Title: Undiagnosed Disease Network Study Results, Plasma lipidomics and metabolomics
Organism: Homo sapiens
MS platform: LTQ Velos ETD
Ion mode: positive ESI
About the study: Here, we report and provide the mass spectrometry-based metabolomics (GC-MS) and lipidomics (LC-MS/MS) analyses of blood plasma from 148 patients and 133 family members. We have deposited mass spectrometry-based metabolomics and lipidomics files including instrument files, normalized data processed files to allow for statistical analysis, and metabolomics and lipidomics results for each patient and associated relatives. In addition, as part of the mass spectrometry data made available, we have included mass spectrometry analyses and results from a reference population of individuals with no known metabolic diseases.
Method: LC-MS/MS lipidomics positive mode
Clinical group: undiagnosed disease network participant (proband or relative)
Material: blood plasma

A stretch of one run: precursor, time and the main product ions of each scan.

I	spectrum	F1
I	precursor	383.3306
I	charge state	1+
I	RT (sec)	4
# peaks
120.9971	10;
157.1353	13;
163.1935	13;
213.1442	6;
217.2643	5;
267.1983	6;
271.3065	8;
284.1740	6;
285.1199	9;
303.3396	6;
323.0766	22;
324.0993	8;
339.2265	7;
365.3995	100

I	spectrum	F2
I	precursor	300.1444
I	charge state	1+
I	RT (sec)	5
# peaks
119.0236	6;
134.0181	8;
208.1267	7;
228.2675	6;
236.0105	11;
240.0108	15;
240.9436	4;
243.1680	29;
256.0484	5;
257.0918	16;
259.0378	4;
268.0557	11;
282.1514	80;
283.2101	100

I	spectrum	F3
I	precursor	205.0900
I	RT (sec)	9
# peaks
81.0190	10;
104.0923	12;
109.0799	18;
135.0007	22;
149.0166	100;
160.9884	10;
163.0937	10;
187.1209	28

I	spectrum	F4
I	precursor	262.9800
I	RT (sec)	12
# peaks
105.0260	20;
132.1505	100;
180.9747	8;
203.0928	3;
217.1862	4;
245.2374	51;
246.1373	4

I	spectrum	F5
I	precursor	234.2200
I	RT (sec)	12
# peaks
128.9534	22;
234.2214	100

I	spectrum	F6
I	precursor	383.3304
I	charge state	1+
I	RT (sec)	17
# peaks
157.0863	13;
163.1998	7;
171.0560	9;
253.2163	9;
257.3155	6;
298.1429	8;
299.3232	8;
300.9437	10;
323.2997	18;
325.2602	16;
355.3460	14;
365.3118	100;
366.1834	14;
383.3283	32

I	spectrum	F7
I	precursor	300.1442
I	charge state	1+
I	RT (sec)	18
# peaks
139.1004	18;
168.1790	9;
169.1064	9;
197.0911	28;
213.2201	12;
215.1315	9;
226.1574	13;
229.9743	12;
240.1030	18;
241.0164	18;
242.0934	17;
259.3226	15;
282.2648	100;
283.2136	80

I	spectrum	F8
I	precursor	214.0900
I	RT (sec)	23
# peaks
109.1393	18;
155.1082	13;
182.0773	4;
195.0717	12;
196.0382	85;
197.0241	100

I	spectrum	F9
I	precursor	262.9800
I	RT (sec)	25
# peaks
105.0667	20;
128.9755	7;
132.1222	100;
132.9613	7;
165.0779	17;
181.1214	6;
189.2314	4;
203.0985	4;
203.9337	6;
205.2599	4;
220.9761	5;
222.0283	6;
244.2396	4;
245.3057	42

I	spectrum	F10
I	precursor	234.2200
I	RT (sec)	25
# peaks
128.9535	23;
234.2216	100

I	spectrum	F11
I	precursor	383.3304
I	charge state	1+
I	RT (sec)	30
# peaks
109.0883	7;
157.1026	7;
163.1940	14;
247.3114	25;
285.3233	16;
297.9886	12;
300.8424	7;
323.0179	18;
324.1660	9;
325.1178	12;
339.2570	16;
355.3886	11;
365.2663	100;
366.3387	10

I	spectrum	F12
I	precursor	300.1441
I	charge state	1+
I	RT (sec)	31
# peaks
153.0894	9;
168.1003	16;
176.2080	8;
213.2534	20;
214.9879	51;
226.0578	6;
240.1894	11;
242.0786	17;
242.9820	16;
258.2767	15;
259.1273	36;
268.1918	22;
272.8254	9;
282.2830	100

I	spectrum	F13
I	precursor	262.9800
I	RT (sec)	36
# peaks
105.0314	23;
128.9128	12;
132.0769	100;
135.0639	4;
146.1865	3;
164.9457	5;
173.9960	4;
181.0441	4;
203.1646	11;
204.9432	8;
208.1771	4;
217.1036	9;
219.1033	3;
245.1223	57

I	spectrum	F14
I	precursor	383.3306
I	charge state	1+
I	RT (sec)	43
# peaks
145.1440	7;
193.0910	8;
229.2405	8;
247.1864	12;
253.2484	8;
271.2368	11;
298.2264	6;
298.9285	16;
300.8843	8;
309.1787	6;
351.1264	7;
365.2463	100;
366.3772	20;
383.3289	59

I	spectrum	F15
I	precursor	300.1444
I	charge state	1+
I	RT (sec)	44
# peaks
168.1200	12;
200.1335	10;
205.0685	13;
214.1523	10;
222.1180	10;
241.0416	30;
241.9830	18;
246.2249	24;
254.1635	27;
255.2268	10;
258.7397	18;
264.0868	22;
281.9474	100;
283.1115	74

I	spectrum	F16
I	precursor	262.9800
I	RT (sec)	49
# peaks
83.0482	5;
105.0806	38;
109.0961	8;
119.1541	5;
128.9187	9;
146.0764	8;
151.1023	4;
163.1621	5;
181.0035	9;
191.1491	8;
203.0621	12;
207.1926	6;
222.1668	10;
245.3095	100

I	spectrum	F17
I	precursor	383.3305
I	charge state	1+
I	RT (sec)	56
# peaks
157.1965	8;
243.0284	7;
247.3000	15;
253.1963	8;
257.3005	11;
283.2568	8;
285.1334	7;
292.9174	8;
298.2220	7;
323.0479	14;
325.1525	16;
341.2180	9;
365.2796	100;
366.3262	15

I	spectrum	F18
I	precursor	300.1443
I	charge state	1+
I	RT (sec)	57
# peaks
118.9700	7;
180.9824	15;
200.2499	6;
213.1233	27;
222.1463	15;
239.9972	11;
240.8407	23;
242.0838	10;
257.9982	10;
258.9430	12;
265.0479	40;
268.1360	10;
282.0862	69;
283.1509	100

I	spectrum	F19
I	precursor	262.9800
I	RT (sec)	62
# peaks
104.9436	31;
105.9047	8;
128.8882	8;
132.0624	100;
133.0152	6;
164.8959	6;
165.9889	6;
181.1245	7;
190.9937	4;
204.0351	9;
205.2495	7;
221.1081	7;
244.1623	4;
245.2026	51

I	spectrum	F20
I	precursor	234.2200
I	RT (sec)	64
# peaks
128.9535	25;
234.2216	100

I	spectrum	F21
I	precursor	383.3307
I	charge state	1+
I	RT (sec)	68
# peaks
163.1347	16;
219.1660	10;
239.2160	13;
285.2674	17;
297.7690	9;
301.0001	9;
309.2567	10;
323.0078	33;
323.9837	15;
325.3200	10;
355.4375	11;
359.6942	12;
365.4390	100;
366.3503	16

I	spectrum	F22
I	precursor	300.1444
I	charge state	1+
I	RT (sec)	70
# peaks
168.2153	10;
215.0171	12;
221.1608	8;
237.2348	18;
240.0952	10;
241.0092	21;
242.2066	11;
256.1477	7;
257.2357	9;
258.0868	14;
259.9574	11;
264.1776	22;
282.3051	70;
283.2994	100

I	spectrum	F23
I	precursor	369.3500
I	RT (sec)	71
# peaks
135.0869	68;
147.1275	47;
149.1920	45;
161.0948	70;
175.1719	38;
189.1845	58;
203.1840	44;
215.1575	39;
229.2144	44;
233.2698	83;
243.2542	100;
257.2972	63;
259.2537	60;
287.1784	90

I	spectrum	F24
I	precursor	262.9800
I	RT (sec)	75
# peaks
105.0069	17;
119.1191	6;
128.9960	6;
132.1021	100;
133.1727	4;
164.8214	14;
181.1277	5;
203.1010	4;
204.0391	5;
205.0262	8;
221.0203	5;
221.9561	5;
244.2312	5;
245.1633	45

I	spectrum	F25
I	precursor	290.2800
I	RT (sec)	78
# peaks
83.0856	9;
113.1286	10;
205.0232	33;
206.0221	13;
227.2747	22;
230.9897	15;
232.0877	11;
245.0624	11;
246.0720	19;
247.2274	27;
254.1822	9;
272.3097	47;
273.1806	100;
274.2314	15

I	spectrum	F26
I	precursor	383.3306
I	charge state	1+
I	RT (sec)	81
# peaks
157.1094	14;
213.2056	10;
247.2303	20;
248.3085	11;
271.0814	11;
285.1805	17;
295.0974	9;
296.9437	12;
301.1287	16;
322.9540	36;
325.0580	10;
337.3234	12;
365.2301	100;
366.2155	14

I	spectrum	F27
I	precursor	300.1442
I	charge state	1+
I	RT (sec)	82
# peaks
125.1013	8;
166.0222	5;
187.0583	5;
197.1205	4;
215.0419	15;
225.2499	5;
230.2899	12;
240.1246	30;
241.1778	21;
242.2395	5;
256.1087	11;
258.2831	10;
282.2375	43;
283.2522	100

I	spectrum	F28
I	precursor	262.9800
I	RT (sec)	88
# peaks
81.1161	3;
105.0172	19;
129.0060	3;
130.0558	3;
132.1735	100;
136.0252	7;
181.0110	10;
190.9745	6;
203.2155	6;
209.1115	4;
220.9827	7;
245.1608	34

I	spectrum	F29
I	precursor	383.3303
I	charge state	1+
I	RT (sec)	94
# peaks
95.0894	7;
135.0844	6;
163.1092	12;
177.2280	5;
209.2373	5;
247.2834	14;
265.1498	5;
271.2427	5;
298.9985	12;
301.1034	11;
323.0807	21;
325.2773	10;
365.2444	100;
366.2077	7

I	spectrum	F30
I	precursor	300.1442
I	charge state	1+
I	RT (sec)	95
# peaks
168.0663	7;
213.1594	4;
215.2715	13;
219.2599	4;
244.1894	5;
258.2702	22;
262.8808	4;
264.1953	22;
265.2279	6;
282.2062	100;
283.2778	51

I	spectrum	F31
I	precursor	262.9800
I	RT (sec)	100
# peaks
105.0180	29;
132.0764	100;
134.9874	4;
140.9960	3;
146.1557	4;
164.8672	7;
175.1479	4;
179.1409	9;
181.0299	9;
203.1401	10;
220.9833	5;
227.1469	4;
244.1884	5;
245.1728	57

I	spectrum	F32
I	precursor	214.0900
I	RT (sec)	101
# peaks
150.8436	35;
158.1599	8;
172.2122	38;
173.0217	12;
178.2025	15;
179.1732	16;
186.2260	13;
196.1943	100;
197.2309	44

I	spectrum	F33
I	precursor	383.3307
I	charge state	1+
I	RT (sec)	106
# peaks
157.1468	15;
163.1544	11;
247.2541	17;
257.2336	7;
285.3012	10;
297.2914	7;
299.2593	13;
301.1445	9;
323.0842	43;
325.1593	19;
327.4036	10;
357.0789	7;
365.3086	100;
366.3501	12

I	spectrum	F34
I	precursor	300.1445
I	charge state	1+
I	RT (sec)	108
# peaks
155.1033	4;
168.0286	13;
169.8521	4;
174.2157	4;
186.1081	5;
200.1312	3;
210.1260	6;
218.1450	6;
240.0829	16;
241.2916	12;
267.0370	10;
267.9089	6;
282.3410	100;
283.3242	96

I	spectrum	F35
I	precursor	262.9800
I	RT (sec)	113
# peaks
105.0105	27;
118.9790	4;
132.0932	100;
165.0562	7;
180.9997	10;
203.1670	4;
205.2357	4;
219.1752	4;
222.0153	7;
227.0931	6;
244.2638	4;
245.2261	31;
246.0447	3

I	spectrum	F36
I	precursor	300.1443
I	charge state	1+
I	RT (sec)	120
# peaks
198.2121	14;
199.2263	6;
222.2047	6;
230.0046	8;
239.9652	6;
241.1366	14;
258.0846	7;
259.0427	13;
265.2643	10;
275.0988	5;
277.2846	15;
282.2086	100;
283.2282	77;
283.9190	8

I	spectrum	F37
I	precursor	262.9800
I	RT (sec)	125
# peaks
105.0267	27;
128.9577	4;
132.1401	100;
133.1022	3;
135.1345	9;
181.0722	5;
217.1368	13;
235.1198	6;
245.3073	35;
246.1838	6

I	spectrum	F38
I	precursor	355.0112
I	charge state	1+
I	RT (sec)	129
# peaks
239.2177	9;
247.1864	12;
255.2032	6;
267.1472	3;
281.1909	4;
285.1753	4;
293.0221	36;
294.9666	54;
309.0298	100;
309.9830	9;
311.0506	15;
335.8381	4;
337.0704	63;
338.1837	7

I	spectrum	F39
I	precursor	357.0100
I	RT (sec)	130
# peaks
143.0815	2;
229.0826	1;
247.0926	11;
248.0959	1;
252.9973	2;
267.0129	2;
295.0089	1;
295.9944	1;
296.9870	17;
310.0097	1;
311.0030	15;
313.0176	1;
338.9982	1;
357.0085	100

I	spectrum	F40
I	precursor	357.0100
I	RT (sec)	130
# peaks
177.0534	7;
247.1077	9;
265.2618	13;
295.0124	36;
295.9379	7;
296.9900	75;
298.0468	8;
299.1161	16;
310.0876	7;
310.9506	100;
312.0242	8;
313.0328	28;
338.9113	73;
339.8941	7

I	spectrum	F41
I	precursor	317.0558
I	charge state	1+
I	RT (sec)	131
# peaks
189.1387	3;
195.1035	4;
217.1799	3;
256.9478	20;
259.3150	6;
261.3113	6;
271.0569	70;
272.1975	4;
275.0439	7;
289.0697	77;
298.2965	4;
299.1743	100

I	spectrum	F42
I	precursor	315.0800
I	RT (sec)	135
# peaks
165.0153	11;
182.1130	37;
187.1715	11;
212.2706	12;
254.2315	8;
255.1183	18;
257.0765	58;
269.1976	11;
271.1999	14;
283.1454	14;
287.1595	32;
296.2065	12;
297.1587	100;
298.1761	19

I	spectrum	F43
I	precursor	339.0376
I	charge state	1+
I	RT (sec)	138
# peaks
182.1779	7;
193.1100	8;
247.2912	13;
277.2031	7;
279.2113	14;
281.1533	68;
293.2787	10;
297.2159	8;
303.3707	19;
304.2463	11;
306.7926	11;
311.1728	58;
321.3145	100;
322.1856	11

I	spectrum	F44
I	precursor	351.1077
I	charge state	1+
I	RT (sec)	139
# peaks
164.2099	13;
171.1416	34;
181.1044	12;
192.1957	11;
210.2598	70;
211.0929	100;
218.1813	28;
293.0254	45;
307.1088	40;
308.2333	19;
315.2315	17;
331.2862	17;
332.3953	68;
333.3271	67

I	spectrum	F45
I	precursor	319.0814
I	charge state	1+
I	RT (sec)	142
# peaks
110.0649	29;
130.0653	34;
140.1390	8;
148.0752	13;
176.0711	30;
184.8224	9;
188.0699	30;
210.8937	7;
236.1526	8;
255.1117	11;
256.0970	74;
260.0926	30;
284.0909	35;
302.1022	100

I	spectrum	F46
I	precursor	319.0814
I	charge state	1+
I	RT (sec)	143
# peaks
163.2074	4;
257.1256	3;
259.2156	3;
260.1384	7;
273.2448	8;
283.1157	3;
291.2717	3;
300.2257	11;
301.1655	49;
302.2125	100

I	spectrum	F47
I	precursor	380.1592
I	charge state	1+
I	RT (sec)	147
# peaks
97.0046	15;
101.0594	6;
119.0699	7;
149.0361	3;
167.0466	10;
197.0572	69;
215.0679	100;
243.0180	25;
261.0276	3;
267.0754	3;
275.0450	5;
293.0556	17

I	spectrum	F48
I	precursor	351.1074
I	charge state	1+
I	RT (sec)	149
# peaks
133.1416	8;
141.1027	7;
156.9939	7;
183.0693	9;
191.1162	27;
210.1198	100;
211.1878	68;
277.3320	10;
280.2957	11;
290.8658	11;
293.1757	13;
309.2072	10;
331.3854	14;
333.3663	46

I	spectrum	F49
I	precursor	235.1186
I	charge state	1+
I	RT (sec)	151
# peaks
103.1413	21;
118.1264	10;
121.0523	12;
133.1791	18;
146.9424	21;
151.1299	8;
167.1342	4;
175.1642	5;
177.1844	7;
190.9521	8;
192.2007	16;
202.9292	13;
207.1932	100

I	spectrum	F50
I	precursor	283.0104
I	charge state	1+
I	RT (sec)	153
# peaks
89.0637	58;
133.0002	100;
166.0721	4;
177.1158	95;
195.1276	43;
196.0641	7;
221.1189	17;
223.1573	6;
239.1344	11;
247.3129	5;
251.2227	3;
265.2042	21

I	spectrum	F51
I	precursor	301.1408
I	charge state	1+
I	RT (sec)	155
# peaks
128.9536	2;
161.0515	1;
211.0461	1;
237.0505	1;
241.0968	1;
245.0783	1;
255.1128	12;
269.0879	3;
283.1075	2;
301.1448	100

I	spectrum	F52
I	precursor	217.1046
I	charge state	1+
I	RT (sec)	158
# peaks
96.1236	6;
104.1370	4;
105.0084	6;
119.0960	15;
143.1378	14;
147.1358	20;
155.0881	5;
174.0276	5;
176.0475	7;
189.1327	32;
194.0650	8;
198.1862	19;
199.2000	100;
200.1228	11

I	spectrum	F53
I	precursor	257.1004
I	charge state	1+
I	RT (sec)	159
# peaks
117.0175	27;
159.1389	16;
199.0218	27;
210.2665	3;
211.1682	30;
225.0791	7;
238.1564	7;
239.0745	100

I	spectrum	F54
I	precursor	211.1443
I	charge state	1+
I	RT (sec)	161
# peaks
123.1531	4;
141.0857	4;
151.1118	5;
169.1354	8;
179.1813	4;
182.1956	5;
183.1310	69;
183.7857	4;
191.1155	13;
192.1107	63;
193.0768	100;
194.0530	51

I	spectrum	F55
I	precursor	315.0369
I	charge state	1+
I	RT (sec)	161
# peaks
105.0767	36;
213.1272	4;
219.0950	5;
241.1824	4;
255.1181	5;
257.2285	6;
283.0604	100;
287.1817	16;
297.2491	36

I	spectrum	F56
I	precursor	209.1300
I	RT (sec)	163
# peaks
125.0141	9;
152.9991	14;
167.1996	4;
181.0987	100;
191.1550	41;
192.0671	41

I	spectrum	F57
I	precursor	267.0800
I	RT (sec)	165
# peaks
117.0907	9;
133.1020	6;
144.9513	10;
179.1628	8;
185.0024	40;
203.0587	100;
204.1004	5;
207.1866	11;
209.1010	8;
221.1935	5;
231.1571	6;
235.0822	21;
239.2749	15;
249.1844	36

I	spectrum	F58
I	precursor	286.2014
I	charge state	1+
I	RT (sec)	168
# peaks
85.0357	19;
105.1301	6;
204.1474	71;
205.0077	3;
227.0616	100;
227.9984	3;
268.2078	7;
269.1805	5

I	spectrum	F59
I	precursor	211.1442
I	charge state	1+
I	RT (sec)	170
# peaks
86.0820	100;
182.2257	6;
183.1617	31;
193.1836	28;
194.1656	11

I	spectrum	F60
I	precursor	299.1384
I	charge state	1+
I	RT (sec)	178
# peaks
199.1728	13;
215.1084	17;
225.1332	18;
239.1219	32;
241.0142	15;
253.1665	15;
254.1881	12;
255.1792	11;
255.9884	13;
257.1339	15;
263.1606	38;
271.1350	23;
281.2211	100;
282.0791	24

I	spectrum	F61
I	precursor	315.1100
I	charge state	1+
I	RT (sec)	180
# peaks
85.0626	12;
153.1227	3;
212.2479	6;
255.2260	100;
256.2205	32;
283.1751	24;
287.2168	7;
297.2052	30;
298.2392	12

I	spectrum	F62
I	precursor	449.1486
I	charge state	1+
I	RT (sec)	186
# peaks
260.9921	9;
337.0233	56;
393.0858	100;
449.1484	13

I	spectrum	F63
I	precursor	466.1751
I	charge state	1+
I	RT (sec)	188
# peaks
110.9787	3;
128.9538	7;
144.0031	4;
252.0137	3;
320.0519	4;
337.0239	17;
357.1915	4;
373.9286	3;
393.0857	100;
407.4333	4;
417.3660	4;
449.1484	8

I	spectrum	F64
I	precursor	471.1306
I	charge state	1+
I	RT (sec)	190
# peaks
373.3882	16;
386.2520	16;
387.0560	18;
389.1125	19;
411.1364	27;
413.1146	31;
423.6654	12;
428.1699	10;
435.3625	11;
439.1707	31;
452.3632	10;
453.2732	100;
454.2635	26;
462.8199	19

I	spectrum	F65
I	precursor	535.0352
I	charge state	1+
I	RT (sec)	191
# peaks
188.0138	89;
301.9064	21;
347.9355	100;
349.0234	11;
350.0169	12;
452.9710	18;
464.0893	19;
475.1115	24;
489.0996	15;
490.9132	37;
503.3382	6;
516.4674	26;
517.3367	31;
518.4614	6

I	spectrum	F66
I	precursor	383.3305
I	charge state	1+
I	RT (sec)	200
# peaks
157.1877	17;
175.0970	6;
199.1441	9;
257.2882	9;
285.3287	13;
295.2634	6;
301.1422	11;
323.1572	23;
324.9471	20;
325.7421	7;
327.3032	10;
351.1539	10;
365.2964	100;
366.4140	13

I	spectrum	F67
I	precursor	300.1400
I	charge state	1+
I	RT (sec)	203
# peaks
115.1467	3;
169.1977	26;
234.2816	4;
241.0594	7;
242.1257	3;
259.0552	4;
282.1853	36;
283.1071	100

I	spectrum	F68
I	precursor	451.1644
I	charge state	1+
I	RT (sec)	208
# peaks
331.2200	3;
369.0730	12;
377.1081	4;
387.1746	61;
391.1376	5;
393.0744	5;
395.1187	100;
432.7149	9;
433.3412	38

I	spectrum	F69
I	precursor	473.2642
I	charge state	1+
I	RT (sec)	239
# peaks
119.0853	20;
136.8801	9;
219.2524	7;
282.3077	9;
296.3129	7;
315.1926	12;
357.1470	27;
361.1538	22;
391.1769	18;
401.0109	8;
409.1759	100;
417.2173	18;
424.0857	9

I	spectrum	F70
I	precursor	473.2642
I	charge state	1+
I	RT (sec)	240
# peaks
333.2635	18;
391.1070	43;
392.1008	15;
409.2505	31;
413.1266	62;
414.1490	29;
415.1733	72;
417.1309	100;
429.0914	25;
431.2702	23;
437.3470	48;
454.7915	59;
455.4449	75;
456.3186	24

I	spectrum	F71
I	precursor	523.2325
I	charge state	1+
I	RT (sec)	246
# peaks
289.2733	6;
406.9842	6;
425.0506	10;
435.2968	7;
441.3155	6;
462.8993	19;
463.5190	9;
464.4776	5;
465.1355	57;
479.1290	9;
487.0275	11;
504.5827	100;
505.4167	29;
506.2668	9

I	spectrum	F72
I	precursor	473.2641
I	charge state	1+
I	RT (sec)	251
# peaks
157.0310	14;
197.0400	38;
357.1271	49;
409.0706	24;
412.2731	19;
413.1492	40;
415.2246	52;
417.3708	36;
425.9772	12;
436.2910	20;
437.3212	36;
455.1483	100;
455.9532	23;
456.8791	15

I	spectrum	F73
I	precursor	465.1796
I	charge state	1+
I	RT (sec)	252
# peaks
387.1579	41;
409.0942	100;
433.1152	69

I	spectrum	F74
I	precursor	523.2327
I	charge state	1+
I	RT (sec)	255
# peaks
265.3171	3;
441.0643	6;
465.2800	100;
486.9600	8;
497.5919	3;
504.6022	33;
505.4548	10;
511.7538	8

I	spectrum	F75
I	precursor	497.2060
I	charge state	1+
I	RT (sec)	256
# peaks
197.0545	13;
401.2328	47;
419.2263	100;
441.1646	5;
447.2048	24;
465.2032	57;
479.2405	29

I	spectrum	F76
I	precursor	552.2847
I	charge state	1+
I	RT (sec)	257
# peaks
165.0301	3;
245.0935	8;
331.1305	55;
369.1813	9;
377.0912	31;
387.1926	69;
409.1171	73;
433.1533	100;
447.1686	4;
465.1797	92

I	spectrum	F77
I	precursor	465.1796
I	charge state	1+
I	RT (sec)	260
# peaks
331.1715	5;
377.0836	3;
387.2161	65;
408.3480	4;
409.1365	98;
433.1799	100

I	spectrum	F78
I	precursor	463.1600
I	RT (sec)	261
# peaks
275.0082	15;
351.0392	22;
407.1016	100;
463.1648	32

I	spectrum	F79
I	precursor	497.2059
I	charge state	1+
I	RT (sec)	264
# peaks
197.0556	13;
401.2424	45;
419.2432	100;
440.1760	10;
441.1806	10;
447.1952	23;
465.2054	54;
479.2199	26

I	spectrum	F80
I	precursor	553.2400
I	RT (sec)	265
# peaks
465.1300	100;
466.1686	90;
495.1396	69

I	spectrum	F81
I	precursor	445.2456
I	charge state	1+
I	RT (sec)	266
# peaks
220.9643	10;
223.0646	12;
325.2869	13;
341.1050	10;
354.0408	10;
362.9167	32;
385.0905	24;
387.0043	30;
399.2578	14;
402.7647	16;
409.3294	14;
426.0898	13;
427.2713	91;
428.8813	100

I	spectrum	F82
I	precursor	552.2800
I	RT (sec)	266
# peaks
331.1298	14;
377.0930	8;
387.1931	42;
409.1167	22;
433.1536	55;
465.1803	100

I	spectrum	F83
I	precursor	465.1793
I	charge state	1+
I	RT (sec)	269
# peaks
331.1515	4;
387.2531	60;
408.2073	4;
409.1639	48;
433.2082	100

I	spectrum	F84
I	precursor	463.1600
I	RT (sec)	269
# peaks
275.0081	10;
351.0391	21;
407.1015	100;
463.1645	23

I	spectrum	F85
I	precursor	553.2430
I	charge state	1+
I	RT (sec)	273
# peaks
465.2205	10;
466.1944	41;
467.1633	28;
495.1730	100;
496.1999	94

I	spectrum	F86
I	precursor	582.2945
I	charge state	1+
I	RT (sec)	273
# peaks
195.0417	19;
313.1201	7;
369.1824	20;
439.1280	63;
495.1906	100

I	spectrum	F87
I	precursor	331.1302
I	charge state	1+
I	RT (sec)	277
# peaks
83.0469	10;
101.0224	4;
174.9723	67;
181.0285	6;
227.0143	9;
231.0280	43;
275.0291	100;
313.2298	4

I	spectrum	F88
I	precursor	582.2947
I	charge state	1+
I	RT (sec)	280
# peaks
195.0415	11;
313.1196	9;
369.1821	25;
439.1277	52;
495.1903	100

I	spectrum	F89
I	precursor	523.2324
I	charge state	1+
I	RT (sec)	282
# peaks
94.0832	24;
110.9354	24;
113.8391	29;
179.1704	31;
228.9701	29;
359.3649	24;
400.3649	26;
409.1770	53;
425.1434	40;
441.1889	32;
443.1501	100;
465.8401	32;
496.7936	29;
504.4972	42

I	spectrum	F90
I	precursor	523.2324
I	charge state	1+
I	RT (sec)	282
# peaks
265.2283	10;
339.1879	10;
409.2521	9;
441.1600	39;
445.3283	12;
463.1416	59;
464.4670	10;
465.1436	100;
481.2411	13;
485.2027	62;
487.1735	9;
504.5447	65;
505.4664	53;
506.2721	10

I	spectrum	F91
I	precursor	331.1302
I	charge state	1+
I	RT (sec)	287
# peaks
83.0973	8;
101.1269	4;
175.0079	65;
181.0451	4;
227.0675	6;
231.0679	37;
275.0878	100;
313.2484	8
